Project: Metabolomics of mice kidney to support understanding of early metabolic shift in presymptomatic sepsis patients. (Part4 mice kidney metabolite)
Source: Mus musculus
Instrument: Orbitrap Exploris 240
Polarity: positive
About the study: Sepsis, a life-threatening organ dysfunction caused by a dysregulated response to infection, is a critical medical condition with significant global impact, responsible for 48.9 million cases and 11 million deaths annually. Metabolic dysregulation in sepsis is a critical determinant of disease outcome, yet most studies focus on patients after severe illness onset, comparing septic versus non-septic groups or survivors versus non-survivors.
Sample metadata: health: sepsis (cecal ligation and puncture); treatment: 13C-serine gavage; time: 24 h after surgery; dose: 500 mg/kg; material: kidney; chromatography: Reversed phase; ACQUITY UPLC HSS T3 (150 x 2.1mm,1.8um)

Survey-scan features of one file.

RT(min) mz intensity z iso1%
1.55 245.136 4.8e5 - -
1.55 345.078 4.4e5 - -
1.56 263.146 3.6e6 - -
1.56 246.181 2.9e6 - -
1.56 100.076 2.8e6 - -
1.56 219.098 2.5e6 1 8
1.56 117.102 1.9e6 - -
1.56 144.102 1.8e6 - -
1.56 201.087 1.5e6 1 7
1.56 188.128 1.0e6 - -
1.56 157.061 9.9e5 - -
1.56 191.103 9.8e5 - -
1.56 249.108 7.9e5 - -
1.56 263.087 7.8e5 - -
1.56 130.086 7.7e5 - -
1.56 231.098 6.3e5 - -
1.56 244.166 6.2e5 - -
1.56 347.229 5.3e5 - -
1.56 141.066 5.1e5 - -
1.56 148.060 4.7e5 - -
1.56 162.956 4.4e5 - -
1.57 134.117 1.2e6 - -
1.59 292.103 1.6e6 1 11
1.59 260.197 1.1e6 - -
1.59 89.964 4.9e5 - -
1.60 169.097 1.9e6 1 8
1.60 255.145 1.4e6 1 12
1.60 152.071 8.6e5 - -
1.60 102.091 4.3e5 - -
1.61 189.087 1.5e6 1 7
1.62 186.106 1.2e6 1 9
1.62 222.112 9.3e5 - -
1.62 132.102 9.0e5 1 8
1.63 171.076 2.4e6 1 8
1.63 277.103 9.4e5 1 10
1.63 259.093 6.9e5 1 14
1.63 260.124 6.7e5 1 10
1.66 161.092 1.4e6 1 8
1.66 144.065 1.1e6 1 7
1.66 98.096 5.8e5 1 7
1.67 257.124 6.4e5 - -
1.68 148.133 2.1e6 1 7
1.68 217.068 7.7e5 1 8
1.68 217.118 5.3e5 1 11
1.68 163.060 5.2e5 - -
1.69 80.049 4.3e5 - -
1.70 188.115 9.1e5 2 17
1.72 74.096 1.3e6 1 7
1.72 375.224 7.2e5 1 17
1.72 176.092 5.8e5 1 8
1.72 89.964 5.2e5 - -
1.73 189.123 7.5e5 1 8
1.74 95.060 1.7e6 1 8
1.74 248.113 1.5e6 1 13
1.75 190.144 1.0e6 1 10
1.76 117.959 1.4e6 - -
1.76 113.071 1.1e6 - -
1.76 204.147 4.3e5 - -
1.78 281.107 2.9e6 1 12
1.78 255.145 1.3e6 1 14
1.78 126.103 7.0e5 1 8
1.78 144.048 4.8e5 - -
1.79 187.108 2.1e6 1 8
1.79 176.139 6.1e5 - -
1.79 171.076 5.0e5 - -
1.80 232.129 9.0e5 1 10
1.80 317.193 6.0e5 1 13
1.80 173.092 4.4e5 - -
1.81 278.117 9.2e5 - -
1.81 375.710 7.3e5 2 30
1.82 399.145 7.2e5 1 28
1.82 229.118 4.3e5 - -
1.83 119.090 1.7e6 1 8
1.83 253.130 1.0e6 1 11
1.83 324.059 6.4e5 1 23
1.84 160.133 2.6e6 1 9
1.84 255.098 1.4e6 1 13
1.84 73.084 1.4e6 - -
1.84 218.011 9.9e5 1 6
1.84 406.164 9.7e5 1 19
1.84 289.085 9.6e5 1 10
1.84 405.156 7.0e5 - -
1.85 176.164 3.2e6 1 9
1.85 278.153 1.5e6 1 13
1.85 311.127 1.3e6 1 15
1.85 123.055 1.0e6 1 6
1.86 212.103 6.8e5 - -
1.86 177.087 6.8e5 - -
1.88 144.048 3.4e6 - -
1.88 80.049 2.3e6 1 6
1.88 104.071 6.0e5 - -
1.89 117.959 1.2e6 - -
1.89 222.112 1.0e6 1 16
1.89 289.187 4.4e5 - -
1.90 245.113 4.9e5 1 11
1.90 130.123 4.5e5 - -
1.90 256.275 4.4e5 - -
1.91 261.145 1.8e6 1 16
1.91 246.156 1.6e6 1 8
1.91 263.151 8.0e5 - -
